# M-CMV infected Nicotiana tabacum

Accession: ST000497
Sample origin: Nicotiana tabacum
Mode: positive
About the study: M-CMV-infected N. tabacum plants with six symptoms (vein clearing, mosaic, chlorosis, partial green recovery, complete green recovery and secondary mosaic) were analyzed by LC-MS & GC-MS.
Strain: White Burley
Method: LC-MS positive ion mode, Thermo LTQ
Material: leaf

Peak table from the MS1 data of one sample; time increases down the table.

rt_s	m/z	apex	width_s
364	957.6	8.9e3	5
364	441.4	8.8e3	6
365	705.9	5.1e4	4
365	336.4	5.1e4	2
365	795.7	5.1e4	6
365	799.7	3.7e4	3
365	851.0	3.6e4	3
365	850.0	3.5e4	5
365	903.8	3.5e4	3
365	905.9	3.2e4	6
365	358.6	3.1e4	2
365	721.8	3.1e4	2
365	880.8	2.8e4	5
365	883.6	2.7e4	4
365	820.1	2.6e4	4
365	855.6	2.2e4	4
365	833.8	2.1e4	2
365	865.8	2.1e4	4
365	845.6	2.1e4	2
365	745.6	1.9e4	2
365	841.8	1.8e4	3
365	971.1	1.8e4	2
365	763.8	1.7e4	4
365	765.2	1.6e4	3
365	200.3	1.6e4	7
365	707.8	1.5e4	3
365	730.6	1.5e4	1
365	780.9	1.5e4	4
365	653.7	1.4e4	3
365	640.5	1.4e4	3
365	901.8	1.4e4	5
365	867.9	1.3e4	5
365	917.8	1.3e4	5
365	987.6	1.3e4	5
365	785.8	1.3e4	3
365	729.1	1.3e4	2
365	235.2	1.3e4	3
365	192.2	1.2e4	5
365	211.2	1.2e4	5
365	206.1	1.2e4	3
